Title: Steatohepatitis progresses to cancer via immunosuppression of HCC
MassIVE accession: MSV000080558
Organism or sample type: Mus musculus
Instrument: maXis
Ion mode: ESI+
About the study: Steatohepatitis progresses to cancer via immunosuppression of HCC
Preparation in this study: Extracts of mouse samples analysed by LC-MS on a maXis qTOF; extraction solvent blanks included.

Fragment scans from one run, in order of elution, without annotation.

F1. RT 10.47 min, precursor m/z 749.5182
121.1007 22
159.1100 18
177.1673 22
184.0695 36
205.0926 18
241.0485 18
337.2661 22
351.2680 23
363.2534 30
365.2654 154
366.2761 18
393.3077 24
407.2365 86
408.2351 30
417.3081 34
436.3350 21
480.2799 19
560.3958 22
567.4088 19
655.3740 18
747.5021 26
749.5168 999

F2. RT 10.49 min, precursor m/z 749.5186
179.0930 31
184.0729 90
185.0774 33
225.1244 30
351.2793 45
354.2144 35
365.2623 144
366.2675 48
390.2052 32
392.2850 39
393.2988 43
394.2905 36
407.2402 165
408.2378 67
411.2882 30
418.3123 36
565.4213 33
567.4070 29
745.5651 32
746.5175 47
747.5109 44
749.5180 999

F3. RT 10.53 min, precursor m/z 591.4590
147.1155 43
161.1322 31
184.0729 31
204.0784 33
295.2226 107
297.2584 44
308.1235 38
319.2213 402
320.2223 88
369.2178 29
445.2039 43
460.2271 55
461.2321 35
477.2487 35
505.2198 44
506.2134 34
533.2585 118
561.6088 29
565.2713 32
588.3608 29
589.4378 83
591.4584 999

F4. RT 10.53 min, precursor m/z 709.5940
184.0703 82
266.1801 31
351.2284 36
351.2859 999
352.2891 210
353.2646 83
355.2585 96
365.2987 109
366.2968 52
381.2936 276
499.3136 31
707.4837 39

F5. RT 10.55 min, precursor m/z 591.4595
99.0793 40
232.0634 59
261.2297 67
295.2206 206
296.2224 72
306.2747 41
319.2226 206
320.2215 71
336.1712 54
430.2783 58
457.2328 49
460.2076 46
461.2249 120
474.2125 40
520.2228 45
533.2569 210
534.2554 60
565.2429 49
574.4418 37
589.3807 63
589.4465 250
591.4571 999

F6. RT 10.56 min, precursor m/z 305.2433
83.0861 30
112.0463 35
124.0857 18
212.2366 25
223.1175 47
242.0702 24
245.1263 20
277.0630 32
303.2374 34
303.3129 44
305.2410 999

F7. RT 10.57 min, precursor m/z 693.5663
115.0375 35
126.0534 24
158.0984 22
253.0855 21
260.2032 26
281.2699 21
283.1095 22
283.2818 26
299.2565 20
337.3076 30
351.2835 66
353.2622 37
365.3125 26
381.2970 24
408.3271 21
502.3260 22
567.7305 21
591.4299 22
690.5197 22
691.4580 56
691.4998 56
693.5641 999

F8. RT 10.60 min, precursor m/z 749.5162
184.0739 69
337.2622 29
339.2905 26
381.2951 46
390.7726 26
391.2761 55
395.2819 24
395.3090 41
422.7620 25
423.3290 42
435.2721 124
436.2834 41
449.1541 29
500.2191 24
550.4756 29
566.4476 26
629.5323 26
745.4878 29
745.6345 28
746.4408 24
747.5371 82
749.5190 999

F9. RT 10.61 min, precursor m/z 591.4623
159.1106 52
184.8885 52
237.1048 70
254.1395 52
276.2407 53
294.2274 63
295.1511 50
295.2200 247
319.2233 291
320.2314 94
321.1982 50
429.3668 50
433.2462 70
446.2108 72
447.4659 66
461.2375 144
462.2319 52
533.2549 146
588.3827 61
588.5244 50
589.4421 806
591.4669 999

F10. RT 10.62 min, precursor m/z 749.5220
184.0708 131
289.0760 52
341.3081 109
344.9858 58
387.2661 77
388.2669 77
389.2943 52
390.2732 58
391.2774 141
423.2482 48
435.2673 67
436.2739 84
507.2814 65
566.5133 52
566.9322 144
567.4324 47
567.9290 79
746.4302 54
746.5005 51
746.5529 54
747.5882 212
749.5206 999

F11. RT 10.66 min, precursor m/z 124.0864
80.0519 96
124.0871 999

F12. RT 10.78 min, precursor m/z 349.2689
81.0692 61
89.0440 59
95.0844 48
123.0447 221
123.1160 44
167.1063 35
178.0582 44
184.0537 37
184.0780 24
206.9741 37
245.0876 42
320.2889 33
332.1470 24
344.7184 35
347.2995 70
347.3427 22
349.2676 999

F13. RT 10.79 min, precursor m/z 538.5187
123.0816 43
128.0341 52
155.0161 52
253.2269 60
256.2595 68
280.2639 262
282.2890 66
284.3081 55
298.2720 356
299.2777 106
300.2865 82
350.2039 47
371.1092 57
372.1064 60
386.2905 54
448.2211 49
465.2472 52
500.3209 52
536.2779 117
536.3298 54
536.3706 81
538.5179 999

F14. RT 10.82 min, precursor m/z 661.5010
117.0928 23
171.0780 23
201.1235 31
201.7851 29
224.0885 24
233.1457 22
235.1085 30
251.0717 23
303.2078 22
337.2312 570
338.2389 120
347.2511 110
348.2563 26
362.2372 25
363.2472 29
524.5103 24
658.3658 23
658.4612 51
658.4835 54
659.4718 55
659.5853 42
661.4985 999

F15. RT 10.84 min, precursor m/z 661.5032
337.2338 767
338.2372 166
347.2540 125
348.2534 32
661.5004 999

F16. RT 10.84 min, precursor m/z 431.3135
97.0977 120
195.1303 137
201.1022 133
202.1209 286
215.1313 124
215.1524 216
216.0146 137
216.1354 294
217.1422 124
231.1436 153
274.7907 141
329.1783 112
337.1655 116
349.1855 116
374.2024 207
376.2170 195
377.2165 191
378.2903 187
389.2633 145
417.2504 278
429.3745 108
431.3116 999

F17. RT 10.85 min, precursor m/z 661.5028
337.2341 737
338.2396 105
347.2543 146
348.2585 35
661.5002 999

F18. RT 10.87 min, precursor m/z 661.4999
216.0545 17
321.2354 18
337.2327 495
338.2399 97
339.2259 15
347.2574 166
348.2585 32
524.5011 24
525.5100 17
551.3435 20
658.4664 22
659.4768 39
661.5002 999

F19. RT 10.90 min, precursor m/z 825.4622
167.1065 18
171.9068 17
184.0718 40
281.1368 40
295.1158 18
295.1514 51
309.1671 22
405.2234 16
435.2187 22
465.2435 19
479.2486 27
493.2820 27
552.8730 18
553.2974 38
554.3044 34
567.3112 22
568.3290 18
689.8929 17
737.4231 38
738.4114 30
823.5235 21
825.4595 999

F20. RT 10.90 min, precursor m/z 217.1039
133.0732 108
149.0111 82
151.9392 82
174.9508 52
192.9657 95
200.0950 82
202.1327 99
217.1014 999

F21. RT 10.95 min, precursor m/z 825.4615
207.0967 15
281.1341 52
295.1508 99
296.1503 14
309.1637 13
369.1523 21
383.1638 30
384.1742 10
391.2221 8
451.2316 10
465.2480 42
466.2487 9
467.2454 8
479.2622 53
480.2628 11
553.2967 49
554.3016 18
567.3143 16
737.4185 30
738.4147 13
751.4103 8
825.4611 999

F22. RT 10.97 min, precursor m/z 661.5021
87.0509 74
216.0581 252
327.1205 66
337.2346 845
338.2422 202
347.2598 244
362.2507 70
383.1446 90
408.1683 74
439.2097 80
495.2626 102
522.4817 188
523.5201 104
524.5041 332
525.5053 96
607.3516 86
607.3810 100
631.9473 84
658.4656 136
659.4860 102
659.5389 72
661.5030 999

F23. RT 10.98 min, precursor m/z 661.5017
141.0784 89
173.1310 140
302.7089 100
313.1704 94
337.1400 94
337.2302 983
338.2376 140
347.2481 275
356.0712 100
439.2090 100
495.2769 116
522.4879 420
523.4943 159
524.4982 170
538.3156 100
551.3304 92
552.3408 127
658.4845 159
658.5515 108
659.4125 121
659.5049 275
661.5031 999

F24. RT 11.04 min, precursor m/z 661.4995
121.1014 33
155.1692 29
213.1270 31
216.0641 31
312.2819 72
337.2347 72
363.2486 54
383.3689 35
404.3805 27
439.2000 64
495.2783 42
522.4870 290
523.5012 81
524.3809 32
524.5045 213
551.3196 54
552.3192 41
642.4700 28
658.4730 41
659.3964 31
659.4921 59
661.5026 999

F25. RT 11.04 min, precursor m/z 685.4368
80.9490 66
98.0815 58
159.1197 56
168.0592 58
219.1270 62
221.0123 64
262.2528 95
263.2604 73
298.9895 81
337.2693 72
439.1991 72
440.2093 60
477.3402 60
544.4753 70
546.4982 68
665.4323 62
668.4797 87
681.4976 56
682.6297 120
683.4427 118
683.4820 99
685.4313 999

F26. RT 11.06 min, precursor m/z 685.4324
114.0666 55
133.1024 51
157.0982 46
194.9973 53
218.1342 53
280.2592 99
312.2149 50
346.1676 50
354.1288 46
357.2117 50
373.2519 50
384.1444 46
409.3405 51
466.3747 46
496.6001 85
505.2090 46
565.3318 55
651.4207 73
683.0541 62
683.4457 64
683.5036 94
685.4382 999

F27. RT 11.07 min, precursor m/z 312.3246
109.0991 39
111.0737 34
123.0827 43
123.1181 44
144.1389 30
212.2072 36
226.0329 25
242.8382 16
247.2387 30
251.8678 30
270.2682 43
279.1584 30
280.1487 37
287.1371 27
310.1995 27
310.3133 113
310.6963 30
312.3208 999

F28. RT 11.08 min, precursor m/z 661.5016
270.2746 53
312.2871 31
313.2859 58
337.1915 36
337.2277 83
363.2519 66
383.1374 47
391.8158 32
495.2625 38
522.4371 30
522.4879 385
523.4886 60
524.5077 224
525.5046 54
547.0755 34
551.3347 42
607.4070 46
658.3652 38
658.4677 40
659.3734 40
659.4863 68
661.5006 999

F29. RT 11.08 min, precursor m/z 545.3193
116.0719 54
165.0897 197
201.8652 30
228.1423 30
230.1543 57
256.1422 35
261.1702 28
278.2521 39
308.2005 61
343.0055 33
366.8767 30
378.7720 29
408.2866 43
417.3752 35
469.6888 35
515.9756 37
542.3864 36
542.4242 49
542.5254 32
542.9159 32
543.3699 88
545.3253 999

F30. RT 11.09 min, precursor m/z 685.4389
103.1242 27
120.0817 27
137.0606 27
177.0838 27
263.2104 40
292.2625 48
300.1465 34
331.2805 55
355.2608 28
392.2521 39
464.9423 47
496.1907 33
505.2044 28
548.4881 29
621.4282 34
642.4478 37
644.4469 43
674.8263 32
682.4135 35
683.4453 35
683.4811 48
685.4340 999

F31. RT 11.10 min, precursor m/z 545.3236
137.0621 185
165.0886 199
184.0725 56
195.0018 62
197.0136 54
210.1263 56
211.1004 54
212.9102 56
230.0618 56
239.1192 64
290.1476 58
428.7688 50
429.3782 75
471.0496 52
491.1810 54
503.3084 64
528.4805 97
533.8500 52
542.4426 58
543.3794 193
543.4161 79
545.3271 999

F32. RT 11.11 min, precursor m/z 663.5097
185.0642 50
252.2655 52
253.2724 81
337.2342 97
338.2325 65
383.1378 96
411.2939 58
439.1955 70
495.2643 66
522.4385 73
522.4869 465
523.4926 401
524.5019 117
525.5026 63
551.3232 114
552.3289 82
597.4059 63
607.3810 51
620.4460 55
661.4363 74
661.5006 758
663.5147 999

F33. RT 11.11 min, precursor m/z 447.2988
85.1027 51
158.0724 60
159.0893 80
165.0859 74
169.1053 49
187.1053 48
201.0996 59
216.1311 116
229.2005 42
230.1033 43
230.1535 391
231.1531 67
245.1596 57
310.2238 57
370.2133 45
380.8229 49
389.2212 128
405.2388 43
416.7097 48
430.2596 73
445.3648 54
447.2974 999

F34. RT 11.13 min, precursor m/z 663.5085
125.1293 53
252.2594 76
253.2102 91
312.2904 120
337.2360 92
383.1338 57
467.3531 58
495.2630 97
522.4883 615
523.4929 249
524.4993 181
525.5117 141
551.2979 68
551.3304 196
598.4561 73
607.3933 110
657.3522 62
660.4258 60
660.4850 100
661.4479 131
661.5001 983
663.5139 999

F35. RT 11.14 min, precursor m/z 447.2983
149.1312 46
168.0799 56
173.0871 98
186.0904 76
203.1181 126
216.1316 164
230.1498 207
231.1520 58
232.1475 61
333.1603 50
386.2108 91
387.2005 51
388.2117 63
389.2220 90
404.2466 51
427.3677 51
428.3605 83
430.2673 81
431.2729 63
445.2700 98
445.3354 60
447.2994 999

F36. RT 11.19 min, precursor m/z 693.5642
135.0841 36
184.0704 88
207.0104 35
280.2631 56
282.2812 113
285.2355 39
313.2693 34
314.2972 35
315.2537 35
339.1588 34
487.3470 37
550.5164 39
601.5167 62
644.7318 38
653.2709 45
654.3039 45
675.4139 38
690.5578 40
691.1109 36
691.4474 68
691.5388 50
693.5644 999

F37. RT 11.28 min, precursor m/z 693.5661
119.0848 21
130.0627 28
151.1081 24
193.1209 21
203.1119 25
223.1500 21
282.2791 30
283.2807 22
347.2665 21
353.2632 28
367.3184 112
486.9834 21
492.2515 29
528.4991 35
550.5142 51
551.5389 23
604.6950 25
661.4916 25
690.4802 23
691.4789 46
691.5350 67
693.5662 999

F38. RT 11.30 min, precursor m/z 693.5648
101.0691 18
115.0315 18
134.1016 15
149.9162 15
184.0744 28
210.1403 16
351.2507 17
353.2659 41
365.2894 16
367.3222 36
396.2579 18
437.3833 16
527.2947 27
528.4917 24
529.4982 16
551.5265 16
598.2266 19
642.3943 16
663.4224 16
690.5211 26
691.5101 31
693.5634 999

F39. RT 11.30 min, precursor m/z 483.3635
86.0984 59
140.0680 109
157.0139 31
160.9346 32
166.9941 39
172.0780 130
187.0272 36
266.2872 44
267.2841 39
275.1623 31
281.2293 32
313.2737 38
324.2697 334
327.2622 51
367.3140 34
377.2243 30
380.3557 71
439.3121 34
458.1163 34
481.3221 57
481.3693 79
483.3590 999

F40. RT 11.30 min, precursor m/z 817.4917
81.0757 39
97.1044 48
107.0842 103
121.1000 139
125.0932 78
149.0957 90
167.1048 357
184.0703 60
185.1200 61
259.1527 58
273.1683 999
274.1721 187
337.2711 58
385.2714 51
439.2685 42
440.2765 42
527.3207 173
528.3240 68
541.3240 38
545.3344 96
799.4813 73
814.5941 42

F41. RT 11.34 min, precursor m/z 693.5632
104.1023 30
136.0735 30
151.1115 32
165.0732 31
282.1432 37
282.2782 38
290.1729 29
323.1933 30
331.2364 30
334.3266 31
345.2353 32
349.3287 29
355.2273 45
355.2628 38
415.2639 37
532.4521 37
636.5112 46
664.4554 35
690.5135 31
691.4880 100
691.5276 94
693.5612 999

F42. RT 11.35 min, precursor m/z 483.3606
101.0424 41
121.1029 52
125.0985 49
126.0227 50
130.0703 44
140.0667 105
140.1059 44
172.0784 112
266.2791 64
279.1153 38
313.2730 42
324.2710 269
325.2746 172
335.3365 49
340.1938 52
408.0471 46
409.2755 62
448.2859 39
465.4445 46
480.3530 68
481.3576 302
483.3620 999

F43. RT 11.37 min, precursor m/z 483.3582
85.0253 66
118.0599 68
140.0685 147
145.0864 54
162.1313 78
172.0769 223
190.0895 62
196.9465 66
222.1500 66
228.2288 60
264.2694 66
278.2735 64
313.2849 66
324.2716 241
326.2766 56
367.2407 60
380.3488 103
437.3542 124
481.2947 83
481.3659 200
481.4867 97
483.3580 999

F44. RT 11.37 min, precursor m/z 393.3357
94.0276 148
108.0469 131
159.1155 67
161.1309 110
172.1068 72
185.1330 97
216.1801 105
229.1995 51
243.1769 84
261.2622 122
299.0378 84
309.2450 126
319.2627 51
335.2660 89
337.3270 122
359.1920 80
391.2187 89
391.2665 118
391.3197 232
393.3360 999

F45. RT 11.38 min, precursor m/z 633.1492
167.0520 70
224.0587 66
225.0392 106
227.0361 87
268.9926 93
285.0092 63
286.0114 65
299.0832 93
301.0526 117
355.0791 59
356.0695 73
357.0702 100
358.0647 97
371.1062 149
373.0937 175
375.0608 62
447.1255 128
494.4932 66
630.5065 112
631.4596 70
631.5254 118
633.1514 999

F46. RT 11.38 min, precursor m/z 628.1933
167.0513 124
223.0616 674
224.0623 114
225.0418 620
226.0443 179
281.0508 232
283.0377 124
285.0075 221
287.0062 162
299.0608 586
300.0598 230
355.0637 700
356.0614 166
357.0579 215
359.0290 236
371.0989 999
372.0993 291
373.0887 146
374.0968 105
429.0902 133
445.1143 285
625.4922 105

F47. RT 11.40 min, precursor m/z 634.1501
132.9813 82
217.1452 69
223.0626 112
283.0502 73
287.0167 66
299.0657 71
308.2092 69
356.0739 71
357.0708 84
371.1059 67
372.1179 62
373.1022 146
375.0950 77
383.2868 90
494.4919 182
617.4783 67
630.5189 82
631.4177 69
631.5122 197
632.5105 204
632.6097 105
634.1526 999

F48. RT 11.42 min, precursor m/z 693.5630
86.0987 24
87.0449 23
124.1171 24
184.0739 46
273.1853 27
282.2751 39
284.2921 27
300.7775 21
347.2558 22
369.1802 28
390.9676 24
409.2713 34
437.3227 20
453.3418 22
510.5602 29
534.4922 21
601.5208 33
621.6448 27
690.4947 46
691.1483 28
691.5305 81
693.5646 999

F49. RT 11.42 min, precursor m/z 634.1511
163.0773 71
184.0725 63
185.0937 63
197.0322 63
216.1400 63
226.0440 86
228.0400 65
256.9788 76
262.8113 107
279.1302 61
299.0608 111
355.0718 72
359.0630 91
372.0939 71
476.4774 67
494.4934 187
627.0836 69
632.4406 133
632.4772 156
632.5083 160
632.6100 93
634.1502 999

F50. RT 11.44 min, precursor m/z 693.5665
142.0630 27
146.9125 25
181.1555 25
230.8136 29
256.1650 28
266.2809 26
283.2871 38
306.1654 29
324.2782 27
350.3213 39
353.2661 50
407.2598 35
423.3513 28
475.7635 26
514.4436 27
550.5266 26
604.5012 28
690.4158 31
690.5323 44
691.3763 38
691.5294 91
693.5648 999

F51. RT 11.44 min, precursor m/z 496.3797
84.0836 78
157.1035 53
188.1063 66
202.1187 62
204.1003 55
218.1512 127
285.2281 55
285.2867 62
300.2340 119
326.2530 55
336.1445 55
338.2467 107
368.3201 78
396.2572 100
397.3867 66
412.2178 57
425.3068 86
436.3169 88
476.3917 80
493.8126 98
494.5644 103
496.3760 999

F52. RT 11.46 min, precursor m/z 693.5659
83.0586 29
174.0599 37
186.1289 34
187.1491 28
189.0124 53
201.1004 40
240.9651 40
248.0197 27
249.1049 36
250.1642 39
307.2827 30
325.3298 27
328.2301 27
355.2563 39
409.2550 28
591.4492 30
646.5049 30
689.5121 37
691.3330 60
691.4490 37
691.5112 118
693.5685 999

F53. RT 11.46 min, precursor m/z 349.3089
83.0371 71
99.1182 107
111.1163 64
119.0879 136
135.1190 107
137.0944 75
139.1065 68
184.1666 118
209.0761 64
212.2017 161
240.2301 64
268.2571 168
293.1952 96
296.2902 128
316.9362 103
324.1668 46
334.0943 89
349.3077 999

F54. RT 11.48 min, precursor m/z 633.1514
107.9240 96
223.0588 193
225.0412 116
285.0113 146
299.0827 99
300.0592 165
302.0672 94
321.1477 85
337.1714 91
356.0619 88
357.0692 157
359.0954 94
360.0234 91
371.1086 94
372.0948 83
373.1024 215
374.0904 96
448.3022 96
494.4841 162
631.3994 94
631.4656 149
633.1483 999

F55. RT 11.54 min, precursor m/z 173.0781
82.0666 77
105.0425 123
128.0911 104
151.9341 173
158.0708 127
173.0799 999

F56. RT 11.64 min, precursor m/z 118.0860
76.9344 43
118.0849 999

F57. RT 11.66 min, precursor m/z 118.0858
76.9315 179
118.0862 999

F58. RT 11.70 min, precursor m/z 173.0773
130.0606 425
151.9420 112
155.0694 135
173.0772 999

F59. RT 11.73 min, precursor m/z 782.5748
86.0969 49
126.0207 50
184.0724 999
185.0742 82
252.9497 37
337.2551 47
452.2668 36
462.2634 40
463.2714 71
480.2782 113
481.2762 112
496.2774 45
782.5641 512

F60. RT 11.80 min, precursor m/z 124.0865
116.9685 16
124.0862 999
